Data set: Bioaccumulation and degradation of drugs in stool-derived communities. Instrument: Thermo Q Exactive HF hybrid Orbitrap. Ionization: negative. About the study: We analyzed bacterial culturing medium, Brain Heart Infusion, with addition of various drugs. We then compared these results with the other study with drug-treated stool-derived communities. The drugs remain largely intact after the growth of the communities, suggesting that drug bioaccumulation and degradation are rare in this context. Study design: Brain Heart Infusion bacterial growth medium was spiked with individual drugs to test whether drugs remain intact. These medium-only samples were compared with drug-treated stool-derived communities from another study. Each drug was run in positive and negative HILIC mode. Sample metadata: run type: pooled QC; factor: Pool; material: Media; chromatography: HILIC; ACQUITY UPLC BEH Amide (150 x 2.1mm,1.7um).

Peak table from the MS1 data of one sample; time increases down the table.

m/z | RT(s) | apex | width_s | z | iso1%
513.268 | 162 | 1.6e5 | 5 | - | -
112.964 | 162 | 1.5e5 | 6 | - | -
298.114 | 163 | 1.2e6 | 2 | - | -
628.311 | 163 | 9.3e5 | 3 | 1 | 44
278.125 | 163 | 8.8e5 | 5 | - | -
171.077 | 163 | 8.6e5 | 2 | - | -
331.162 | 163 | 7.0e5 | 6 | - | -
259.091 | 163 | 6.3e5 | 2 | - | -
753.380 | 163 | 6.3e5 | 3 | 1 | 45
186.038 | 163 | 6.2e5 | 3 | - | -
258.979 | 163 | 5.6e5 | 2 | - | -
61.279 | 163 | 3.9e5 | 3 | - | -
61.278 | 163 | 3.5e5 | 3 | - | -
206.067 | 163 | 3.0e5 | 2 | - | -
119.047 | 163 | 2.9e5 | 2 | - | -
313.152 | 163 | 2.7e5 | 2 | - | -
276.102 | 163 | 2.6e5 | 2 | - | -
389.205 | 163 | 2.5e5 | 5 | - | -
246.111 | 163 | 2.5e5 | 5 | - | -
644.327 | 163 | 2.4e5 | 3 | - | -
155.975 | 163 | 2.3e5 | 2 | - | -
363.027 | 163 | 2.3e5 | 2 | - | -
200.973 | 163 | 2.1e5 | 2 | - | -
217.976 | 163 | 1.5e5 | 2 | - | -
536.210 | 163 | 1.4e5 | 2 | - | -
335.110 | 163 | 1.4e5 | 2 | - | -
302.558 | 163 | 1.3e5 | 3 | - | -
309.109 | 163 | 1.4e6 | 2 | - | -
182.057 | 163 | 1.1e6 | 2 | - | -
256.130 | 163 | 1.1e6 | 3 | - | -
72.008 | 163 | 9.0e5 | 2 | - | -
476.153 | 163 | 8.9e5 | 4 | 1 | 21
266.078 | 163 | 4.5e5 | 2 | - | -
663.301 | 163 | 4.2e5 | 2 | - | -
349.162 | 163 | 3.9e5 | 10 | - | -
262.057 | 163 | 3.5e5 | 4 | - | -
372.105 | 163 | 3.4e5 | 2 | - | -
155.046 | 163 | 2.9e5 | 3 | - | -
411.162 | 163 | 2.8e5 | 3 | - | -
459.210 | 163 | 2.7e5 | 5 | - | -
294.110 | 163 | 2.2e5 | 2 | - | -
238.003 | 163 | 2.2e5 | 3 | - | -
401.132 | 163 | 1.6e5 | 4 | - | -
359.108 | 163 | 1.6e5 | 3 | - | -
613.267 | 164 | 1.4e6 | 3 | 1 | 40
379.173 | 164 | 9.0e5 | 4 | - | -
344.110 | 164 | 6.0e5 | 3 | - | -
144.923 | 164 | 5.1e5 | 8 | - | -
366.131 | 164 | 4.0e5 | 3 | - | -
380.146 | 164 | 3.2e5 | 5 | - | -
115.087 | 164 | 2.9e5 | 2 | - | -
470.190 | 164 | 2.4e5 | 3 | - | -
271.057 | 164 | 2.0e5 | 3 | - | -
88.987 | 164 | 1.7e5 | 5 | - | -
334.108 | 164 | 1.7e5 | 3 | - | -
331.024 | 164 | 1.5e5 | 3 | - | -
342.120 | 164 | 1.3e5 | 3 | - | -
363.105 | 164 | 1.3e5 | 6 | - | -
489.203 | 164 | 1.1e6 | 3 | 1 | 25
288.120 | 164 | 1.1e6 | 2 | - | -
811.422 | 164 | 9.1e5 | 2 | 1 | 39
96.969 | 164 | 8.9e5 | 7 | - | -
267.099 | 164 | 8.8e5 | 4 | 1 | 13
385.137 | 164 | 7.8e5 | 3 | - | -
383.167 | 164 | 5.9e5 | 2 | - | -
569.294 | 164 | 5.3e5 | 2 | - | -
317.136 | 164 | 4.9e5 | 3 | - | -
263.107 | 164 | 4.5e5 | 2 | - | -
456.210 | 164 | 4.1e5 | 3 | - | -
607.215 | 164 | 4.0e5 | 2 | - | -
866.392 | 164 | 3.6e5 | 2 | 1 | 40
289.141 | 164 | 3.5e5 | 8 | - | -
357.178 | 164 | 3.4e5 | 2 | - | -
660.312 | 164 | 3.4e5 | 3 | 1 | 32
448.241 | 164 | 2.5e5 | 3 | - | -
426.065 | 164 | 2.4e5 | 2 | - | -
335.146 | 164 | 2.4e5 | 3 | - | -
415.147 | 164 | 2.1e5 | 3 | - | -
420.199 | 164 | 2.0e5 | 3 | - | -
180.066 | 164 | 2.0e5 | 8 | - | -
264.073 | 164 | 1.9e5 | 6 | - | -
408.142 | 164 | 1.5e5 | 3 | - | -
545.261 | 164 | 1.3e5 | 5 | - | -
422.178 | 164 | 7.7e5 | 2 | 1 | 19
357.251 | 164 | 3.6e5 | 4 | - | -
330.094 | 164 | 3.1e5 | 2 | - | -
267.072 | 164 | 2.8e5 | 10 | - | -
476.216 | 164 | 2.8e5 | 2 | - | -
321.049 | 164 | 2.6e5 | 3 | - | -
494.200 | 164 | 2.2e5 | 2 | - | -
280.104 | 164 | 1.8e5 | 3 | - | -
372.189 | 164 | 1.6e5 | 4 | - | -
276.073 | 164 | 1.6e5 | 5 | - | -
273.073 | 164 | 1.5e5 | 3 | - | -
173.056 | 164 | 1.3e5 | 3 | - | -
543.279 | 165 | 1.3e6 | 2 | 1 | 28
317.098 | 165 | 8.2e5 | 3 | - | -
371.121 | 165 | 5.6e5 | 3 | - | -
241.131 | 165 | 4.8e5 | 2 | - | -
374.119 | 165 | 4.6e5 | 2 | - | -
296.102 | 165 | 3.9e5 | 2 | - | -
478.191 | 165 | 3.9e5 | 2 | - | -
440.189 | 165 | 3.3e5 | 2 | - | -
160.061 | 165 | 3.0e5 | 5 | - | -
336.121 | 165 | 2.9e5 | 3 | - | -
410.106 | 165 | 2.7e5 | 2 | - | -
514.252 | 165 | 2.7e5 | 2 | - | -
352.064 | 165 | 2.3e5 | 2 | - | -
261.073 | 165 | 2.2e5 | 3 | - | -
551.221 | 165 | 2.1e5 | 1 | - | -
386.059 | 165 | 2.0e5 | 2 | - | -
530.247 | 165 | 1.6e5 | 4 | - | -
460.169 | 165 | 1.6e5 | 3 | - | -
405.199 | 165 | 1.3e5 | 5 | - | -
308.125 | 165 | 7.8e5 | 2 | - | -
351.141 | 165 | 3.2e5 | 3 | - | -
216.099 | 165 | 2.8e5 | 4 | - | -
314.136 | 165 | 2.3e5 | 2 | - | -
204.051 | 165 | 2.3e5 | 4 | - | -
261.099 | 165 | 2.2e5 | 2 | - | -
422.070 | 165 | 2.1e5 | 2 | - | -
521.173 | 165 | 1.9e5 | 2 | - | -
541.263 | 165 | 1.9e5 | 3 | - | -
213.088 | 165 | 1.6e5 | 3 | - | -
252.018 | 165 | 1.5e5 | 3 | - | -
165.000 | 165 | 1.5e5 | 7 | - | -
210.088 | 166 | 1.0e6 | 3 | - | -
560.258 | 166 | 5.3e5 | 6 | 1 | 25
341.109 | 166 | 4.1e5 | 2 | - | -
361.173 | 166 | 2.6e5 | 6 | - | -
632.205 | 166 | 2.5e5 | 2 | - | -
197.012 | 166 | 2.4e5 | 2 | - | -
455.102 | 166 | 2.3e5 | 2 | - | -
324.120 | 166 | 2.1e5 | 2 | - | -
404.105 | 166 | 2.1e5 | 2 | - | -
657.323 | 166 | 2.0e5 | 2 | - | -
488.237 | 166 | 1.8e5 | 7 | - | -
685.319 | 166 | 6.9e5 | 3 | 2 | 86
746.357 | 166 | 5.6e5 | 3 | 1 | 39
506.274 | 166 | 4.0e5 | 2 | - | -
716.348 | 166 | 2.9e5 | 2 | - | -
420.235 | 166 | 2.7e5 | 3 | - | -
325.017 | 166 | 2.4e5 | 3 | - | -
343.235 | 166 | 2.1e5 | 2 | - | -
194.996 | 166 | 1.7e5 | 2 | - | -
355.235 | 166 | 1.6e5 | 3 | - | -
476.237 | 166 | 1.5e5 | 4 | - | -
209.066 | 167 | 1.3e6 | 4 | 1 | 7
284.137 | 167 | 1.1e6 | 2 | - | -
407.168 | 167 | 5.8e5 | 7 | 1 | 29
166.034 | 167 | 4.7e5 | 2 | - | -
430.194 | 167 | 4.5e5 | 3 | 1 | 21
251.079 | 167 | 4.3e5 | 2 | - | -
270.121 | 167 | 4.3e5 | 2 | - | -
444.210 | 167 | 3.9e5 | 4 | - | -
307.115 | 167 | 2.5e5 | 3 | - | -
645.311 | 167 | 2.4e5 | 3 | - | -
583.201 | 167 | 2.3e5 | 2 | - | -
366.215 | 167 | 2.3e5 | 2 | - | -
506.154 | 167 | 2.1e5 | 3 | - | -
473.152 | 167 | 2.0e5 | 2 | - | -
357.105 | 167 | 1.7e5 | 2 | - | -
224.023 | 167 | 1.0e6 | 3 | - | -
572.115 | 167 | 4.6e5 | 3 | - | -
500.237 | 167 | 2.9e5 | 5 | 1 | 34
224.077 | 167 | 2.3e5 | 3 | - | -
216.110 | 167 | 2.0e5 | 2 | - | -
521.211 | 167 | 1.5e5 | 2 | - | -
428.215 | 168 | 5.6e5 | 3 | - | -
338.184 | 168 | 5.1e5 | 3 | - | -
320.173 | 168 | 4.8e5 | 3 | - | -
691.236 | 168 | 2.8e5 | 3 | - | -
385.257 | 168 | 2.4e5 | 3 | - | -
343.163 | 168 | 2.1e5 | 3 | - | -
278.088 | 168 | 2.1e5 | 2 | - | -
354.073 | 168 | 2.0e5 | 3 | - | -
444.174 | 168 | 1.8e5 | 2 | - | -
459.172 | 168 | 1.7e5 | 2 | - | -
194.999 | 168 | 1.6e5 | 5 | - | -
318.131 | 168 | 1.3e6 | 2 | 1 | 12
517.214 | 168 | 1.2e6 | 3 | 1 | 20
387.189 | 168 | 9.9e5 | 3 | - | -
188.104 | 168 | 5.0e5 | 2 | - | -
263.071 | 168 | 4.5e5 | 4 | - | -
513.232 | 168 | 3.9e5 | 3 | - | -
353.183 | 168 | 3.6e5 | 2 | - | -
327.168 | 168 | 2.2e5 | 2 | - | -
264.109 | 168 | 1.9e5 | 4 | - | -
101.071 | 168 | 1.9e5 | 2 | - | -
339.087 | 168 | 1.9e5 | 3 | - | -
272.126 | 168 | 1.8e5 | 2 | - | -
571.274 | 168 | 1.5e5 | 2 | - | -
499.253 | 168 | 1.4e6 | 2 | 1 | 28
304.152 | 168 | 1.3e6 | 2 | - | -
290.136 | 168 | 1.2e6 | 2 | - | -
253.131 | 168 | 1.2e6 | 2 | - | -
180.981 | 168 | 7.5e5 | 2 | - | -
431.179 | 168 | 7.2e5 | 4 | - | -
287.136 | 168 | 4.9e5 | 2 | - | -
216.051 | 168 | 4.9e5 | 3 | - | -
